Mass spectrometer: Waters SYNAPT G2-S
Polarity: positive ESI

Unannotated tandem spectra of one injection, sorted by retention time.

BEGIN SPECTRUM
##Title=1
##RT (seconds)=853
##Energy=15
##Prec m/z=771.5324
质荷比 | 相对强度 [%]
771.532 | 100
195.008 | 74
577.532 | 26
599.512 | 12
579.536 | 7
578.534 | 7
176.994 | 5
600.522 | 4
708.414 | 4
95.089 | 4
196.013 | 4
500.406 | 4
69.071 | 4
543.418 | 3
368.140 | 3
496.409 | 3
113.099 | 3
177.001 | 3
184.078 | 3
489.381 | 3
120.970 | 3
715.362 | 3
END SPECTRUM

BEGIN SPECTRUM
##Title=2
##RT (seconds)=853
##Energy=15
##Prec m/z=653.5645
质荷比 | 相对强度 [%]
653.563 | 100
145.102 | 7
95.090 | 6
212.160 | 6
130.082 | 5
131.087 | 5
341.312 | 4
91.056 | 4
185.138 | 4
342.312 | 4
562.525 | 4
147.118 | 3
207.822 | 3
171.110 | 3
171.121 | 3
434.280 | 3
133.105 | 3
217.159 | 3
152.972 | 3
608.494 | 3
635.629 | 3
638.627 | 3
END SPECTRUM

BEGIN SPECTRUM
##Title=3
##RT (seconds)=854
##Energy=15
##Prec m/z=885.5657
质荷比 | 相对强度 [%]
283.025 | 100
885.569 | 97
627.547 | 63
341.314 | 32
628.551 | 25
603.547 | 15
604.553 | 10
343.271 | 9
625.521 | 9
269.233 | 6
243.215 | 5
284.031 | 5
81.074 | 4
95.090 | 4
287.245 | 4
395.328 | 4
342.313 | 4
175.152 | 4
203.060 | 4
285.028 | 4
245.234 | 3
265.016 | 3
END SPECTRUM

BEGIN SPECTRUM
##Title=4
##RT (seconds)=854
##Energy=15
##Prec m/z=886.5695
质荷比 | 相对强度 [%]
283.025 | 100
627.549 | 67
886.569 | 66
341.315 | 30
603.552 | 25
629.564 | 19
628.546 | 18
284.027 | 17
628.556 | 12
269.235 | 12
605.557 | 10
629.499 | 8
203.058 | 8
343.193 | 8
604.546 | 7
147.992 | 6
342.315 | 6
341.415 | 6
725.525 | 6
483.581 | 6
68.932 | 6
345.282 | 6
END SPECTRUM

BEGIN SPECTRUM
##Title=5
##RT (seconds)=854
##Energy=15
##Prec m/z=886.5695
质荷比 | 相对强度 [%]
627.547 | 100
283.024 | 81
886.566 | 70
341.312 | 50
628.552 | 32
603.547 | 22
343.265 | 14
604.550 | 13
629.552 | 11
284.028 | 10
343.277 | 9
287.242 | 8
625.528 | 7
269.228 | 7
173.134 | 6
275.206 | 6
689.117 | 6
123.122 | 5
79.056 | 5
626.540 | 5
486.319 | 4
267.218 | 4
END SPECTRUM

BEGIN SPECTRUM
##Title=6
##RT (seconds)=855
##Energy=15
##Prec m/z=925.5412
质荷比 | 相对强度 [%]
925.540 | 100
299.001 | 7
341.313 | 2
665.508 | 2
343.207 | 2
627.549 | 2
280.976 | 2
291.206 | 2
629.557 | 1
627.536 | 1
824.431 | 1
759.915 | 1
245.231 | 1
342.312 | 1
459.223 | 1
349.008 | 1
157.106 | 1
344.203 | 1
666.544 | 1
803.923 | 1
125.062 | 1
764.708 | 1
END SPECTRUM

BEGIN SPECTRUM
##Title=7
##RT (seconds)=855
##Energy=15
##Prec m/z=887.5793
质荷比 | 相对强度 [%]
627.549 | 100
341.313 | 67
628.555 | 51
887.578 | 44
283.026 | 43
629.561 | 17
628.542 | 17
342.317 | 17
245.233 | 14
269.230 | 14
343.264 | 11
287.243 | 11
284.030 | 8
269.235 | 8
630.562 | 8
577.522 | 7
265.013 | 6
538.450 | 6
594.880 | 6
121.103 | 5
375.182 | 5
597.704 | 5
END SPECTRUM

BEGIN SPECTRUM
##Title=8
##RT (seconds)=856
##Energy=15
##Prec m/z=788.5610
质荷比 | 相对强度 [%]
603.546 | 100
604.551 | 80
493.404 | 18
264.271 | 15
605.555 | 9
515.850 | 8
630.416 | 8
420.195 | 6
311.298 | 6
354.308 | 6
605.536 | 5
109.105 | 5
121.102 | 5
610.610 | 5
184.075 | 5
773.579 | 4
632.519 | 4
256.293 | 4
650.534 | 4
491.363 | 4
604.248 | 4
587.315 | 4
END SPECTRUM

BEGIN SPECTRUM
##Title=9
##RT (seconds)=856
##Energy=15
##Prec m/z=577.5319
质荷比 | 相对强度 [%]
577.533 | 100
265.262 | 2
121.104 | 2
165.048 | 2
81.072 | 2
95.088 | 2
247.247 | 1
83.088 | 1
109.104 | 1
533.432 | 1
96.091 | 1
149.135 | 1
79.058 | 1
77.041 | 1
67.057 | 1
69.072 | 1
135.120 | 1
266.262 | 1
264.271 | 1
360.800 | 1
501.178 | 1
224.025 | 1
END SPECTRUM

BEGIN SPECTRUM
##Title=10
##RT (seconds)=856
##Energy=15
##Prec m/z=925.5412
质荷比 | 相对强度 [%]
925.539 | 100
298.998 | 12
341.312 | 4
627.545 | 3
299.007 | 3
342.316 | 2
665.503 | 2
874.488 | 2
568.424 | 2
578.537 | 2
628.547 | 2
561.271 | 1
274.236 | 1
665.518 | 1
81.071 | 1
705.325 | 1
627.560 | 1
683.514 | 1
815.752 | 1
856.639 | 1
907.554 | 1
459.235 | 1
END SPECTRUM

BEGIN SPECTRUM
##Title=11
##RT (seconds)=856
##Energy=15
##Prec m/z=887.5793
质荷比 | 相对强度 [%]
627.545 | 100
341.315 | 74
628.548 | 65
887.571 | 50
629.562 | 27
269.234 | 27
342.318 | 27
284.025 | 19
283.026 | 19
603.548 | 15
395.324 | 15
133.105 | 14
737.115 | 14
185.142 | 10
245.229 | 9
189.165 | 9
502.911 | 9
869.583 | 9
269.226 | 8
287.242 | 8
260.257 | 7
425.340 | 7
END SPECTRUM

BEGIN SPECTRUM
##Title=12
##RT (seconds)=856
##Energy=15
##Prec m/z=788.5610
质荷比 | 相对强度 [%]
603.549 | 100
604.549 | 36
493.400 | 7
336.260 | 6
605.559 | 6
93.072 | 5
171.108 | 5
501.237 | 5
59.050 | 4
81.072 | 4
321.222 | 4
535.344 | 4
605.775 | 4
278.225 | 4
282.193 | 4
577.779 | 4
491.382 | 3
266.266 | 3
633.237 | 3
531.379 | 3
325.334 | 3
417.227 | 3
END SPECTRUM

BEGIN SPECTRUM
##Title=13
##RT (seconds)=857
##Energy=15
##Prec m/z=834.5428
质荷比 | 相对强度 [%]
651.546 | 100
834.538 | 89
208.003 | 82
653.559 | 52
834.554 | 46
650.534 | 42
652.544 | 28
120.969 | 26
652.556 | 25
653.570 | 22
747.509 | 20
628.549 | 18
62.087 | 18
649.531 | 16
641.734 | 14
629.564 | 14
131.884 | 14
750.543 | 13
724.854 | 12
717.564 | 12
168.980 | 11
627.543 | 11
END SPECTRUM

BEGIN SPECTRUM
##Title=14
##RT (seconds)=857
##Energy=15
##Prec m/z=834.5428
质荷比 | 相对强度 [%]
834.545 | 100
651.549 | 73
652.551 | 48
208.002 | 41
653.563 | 41
120.969 | 37
649.532 | 36
650.530 | 23
628.557 | 15
341.311 | 12
110.024 | 10
627.552 | 8
81.074 | 6
79.057 | 6
670.345 | 6
341.317 | 5
427.326 | 5
236.074 | 5
67.056 | 5
668.556 | 5
342.319 | 5
747.506 | 5
END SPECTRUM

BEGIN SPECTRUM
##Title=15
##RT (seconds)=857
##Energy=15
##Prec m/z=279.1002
质荷比 | 相对强度 [%]
201.051 | 100
279.101 | 86
202.055 | 30
77.040 | 21
173.060 | 16
263.266 | 15
154.081 | 15
129.072 | 13
145.025 | 11
185.137 | 10
123.005 | 9
128.069 | 9
108.084 | 8
95.051 | 7
120.086 | 7
95.090 | 7
202.046 | 7
173.051 | 6
219.060 | 6
224.156 | 6
93.075 | 6
211.136 | 5
END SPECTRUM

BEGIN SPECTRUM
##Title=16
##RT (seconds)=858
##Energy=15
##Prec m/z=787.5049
质荷比 | 相对强度 [%]
603.549 | 100
787.508 | 54
604.550 | 36
663.631 | 15
449.528 | 11
403.362 | 10
523.301 | 10
771.524 | 8
58.064 | 7
311.125 | 7
424.927 | 7
190.887 | 7
605.558 | 7
604.569 | 7
360.103 | 6
601.533 | 6
135.043 | 6
488.416 | 6
680.288 | 6
403.176 | 6
355.440 | 5
673.015 | 5
END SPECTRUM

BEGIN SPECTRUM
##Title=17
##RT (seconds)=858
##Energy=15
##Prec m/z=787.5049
质荷比 | 相对强度 [%]
603.551 | 100
787.509 | 57
604.554 | 40
604.544 | 21
109.105 | 18
275.893 | 11
249.262 | 9
604.571 | 8
119.087 | 8
143.112 | 8
352.292 | 7
78.034 | 7
598.834 | 6
615.495 | 6
735.271 | 6
723.925 | 6
245.233 | 6
411.274 | 6
184.074 | 6
437.439 | 6
675.492 | 6
470.427 | 5
END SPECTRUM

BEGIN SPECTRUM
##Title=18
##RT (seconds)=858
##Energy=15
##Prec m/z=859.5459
质荷比 | 相对强度 [%]
859.547 | 100
283.025 | 61
577.431 | 15
577.535 | 14
508.836 | 10
663.060 | 10
526.754 | 10
85.907 | 10
490.031 | 10
667.900 | 9
578.529 | 9
110.073 | 9
662.550 | 8
788.062 | 8
472.943 | 8
323.379 | 8
301.363 | 8
648.213 | 8
208.003 | 8
812.570 | 7
836.562 | 7
69.073 | 7
END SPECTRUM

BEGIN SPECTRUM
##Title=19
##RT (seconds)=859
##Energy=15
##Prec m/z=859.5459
质荷比 | 相对强度 [%]
283.026 | 100
859.542 | 66
208.002 | 14
653.569 | 13
577.532 | 10
578.539 | 9
683.497 | 9
315.204 | 8
238.131 | 8
460.991 | 8
765.523 | 8
434.371 | 8
623.842 | 8
131.090 | 7
74.041 | 7
609.384 | 7
339.298 | 7
702.051 | 7
584.124 | 7
130.076 | 6
314.281 | 6
650.822 | 6
END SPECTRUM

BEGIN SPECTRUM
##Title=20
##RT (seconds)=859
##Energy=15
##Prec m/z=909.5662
质荷比 | 相对强度 [%]
909.565 | 100
283.025 | 87
649.531 | 23
650.534 | 15
627.548 | 10
341.312 | 6
284.028 | 5
265.014 | 5
651.544 | 4
203.058 | 4
628.555 | 4
629.566 | 2
285.028 | 2
629.554 | 2
END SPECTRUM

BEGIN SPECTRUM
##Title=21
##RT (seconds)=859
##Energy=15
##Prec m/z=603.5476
质荷比 | 相对强度 [%]
603.547 | 100
264.275 | 3
81.072 | 3
109.105 | 2
95.089 | 2
189.170 | 2
263.241 | 2
319.275 | 1
283.995 | 1
192.046 | 1
361.282 | 1
265.262 | 1
67.056 | 1
135.118 | 1
133.105 | 1
111.119 | 1
264.281 | 1
323.086 | 1
562.281 | 1
264.268 | 1
585.419 | 1
125.102 | 1
END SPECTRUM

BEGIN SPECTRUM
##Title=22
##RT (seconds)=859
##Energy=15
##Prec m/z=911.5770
质荷比 | 相对强度 [%]
911.576 | 100
283.025 | 91
650.535 | 18
651.544 | 15
629.562 | 15
284.029 | 15
628.548 | 6
203.057 | 6
285.032 | 5
342.318 | 5
265.015 | 4
630.562 | 4
651.528 | 4
649.534 | 3
652.541 | 3
669.552 | 2
909.562 | 2
627.553 | 2
END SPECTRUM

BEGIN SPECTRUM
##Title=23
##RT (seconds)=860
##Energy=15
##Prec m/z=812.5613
质荷比 | 相对强度 [%]
627.547 | 100
628.551 | 51
629.561 | 41
341.312 | 28
630.570 | 10
374.278 | 5
812.569 | 4
119.089 | 3
145.105 | 3
91.057 | 3
203.182 | 2
342.316 | 2
375.279 | 2
93.073 | 2
133.102 | 2
END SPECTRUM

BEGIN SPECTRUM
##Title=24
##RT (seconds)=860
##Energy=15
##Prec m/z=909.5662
质荷比 | 相对强度 [%]
909.564 | 100
283.025 | 84
649.530 | 23
650.536 | 13
651.542 | 6
627.548 | 6
341.314 | 5
284.028 | 4
629.562 | 4
628.550 | 4
652.549 | 3
265.016 | 2
285.029 | 2
203.056 | 2
END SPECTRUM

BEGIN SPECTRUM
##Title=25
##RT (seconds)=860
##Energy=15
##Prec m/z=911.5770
质荷比 | 相对强度 [%]
911.580 | 100
283.026 | 88
650.534 | 15
284.028 | 14
649.530 | 12
651.544 | 11
629.561 | 11
909.574 | 7
628.548 | 7
285.029 | 4
630.575 | 4
265.014 | 3
668.544 | 2
120.970 | 2
341.310 | 2
630.556 | 2
203.055 | 2
443.267 | 2
652.548 | 2
END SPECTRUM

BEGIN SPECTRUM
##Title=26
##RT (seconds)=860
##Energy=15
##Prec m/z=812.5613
质荷比 | 相对强度 [%]
627.549 | 100
628.552 | 50
341.313 | 36
629.563 | 25
630.570 | 6
374.276 | 6
812.563 | 5
342.318 | 4
203.185 | 3
184.079 | 2
95.087 | 2
END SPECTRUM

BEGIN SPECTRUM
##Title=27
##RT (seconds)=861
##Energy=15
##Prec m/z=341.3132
质荷比 | 相对强度 [%]
240.239 | 100
341.310 | 28
95.089 | 27
241.240 | 17
191.920 | 17
71.088 | 16
189.134 | 14
88.079 | 14
145.102 | 13
165.034 | 11
90.093 | 11
69.073 | 9
251.243 | 9
325.276 | 8
121.102 | 7
232.088 | 6
242.245 | 6
94.065 | 6
208.042 | 6
114.039 | 5
166.087 | 5
137.039 | 4
END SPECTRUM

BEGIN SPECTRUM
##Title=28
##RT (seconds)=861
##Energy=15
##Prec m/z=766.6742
质荷比 | 相对强度 [%]
493.400 | 100
577.528 | 74
467.382 | 63
494.405 | 29
578.532 | 24
264.277 | 20
387.373 | 20
331.163 | 20
467.400 | 18
302.111 | 18
761.356 | 18
347.299 | 16
341.147 | 16
766.669 | 16
323.828 | 14
411.857 | 14
614.263 | 14
608.258 | 14
673.438 | 14
405.319 | 13
756.654 | 13
671.264 | 13
END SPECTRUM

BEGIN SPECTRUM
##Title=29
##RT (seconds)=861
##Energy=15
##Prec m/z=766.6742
质荷比 | 相对强度 [%]
577.534 | 100
467.382 | 67
493.401 | 59
527.561 | 31
494.397 | 28
663.868 | 24
579.533 | 19
751.432 | 17
172.992 | 17
493.386 | 16
411.333 | 14
225.133 | 14
620.658 | 13
137.103 | 12
265.260 | 12
314.010 | 12
426.104 | 12
591.510 | 12
255.715 | 11
368.293 | 11
380.722 | 11
725.294 | 11
END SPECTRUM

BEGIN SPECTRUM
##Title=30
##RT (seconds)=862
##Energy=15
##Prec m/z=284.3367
质荷比 | 相对强度 [%]
284.337 | 100
248.071 | 33
85.967 | 27
98.910 | 27
241.127 | 26
128.094 | 24
198.140 | 23
56.895 | 21
254.200 | 21
65.098 | 20
281.347 | 20
259.860 | 19
165.987 | 18
162.140 | 18
213.047 | 18
262.151 | 17
209.998 | 16
114.068 | 16
159.085 | 16
162.815 | 15
217.908 | 15
278.787 | 14
END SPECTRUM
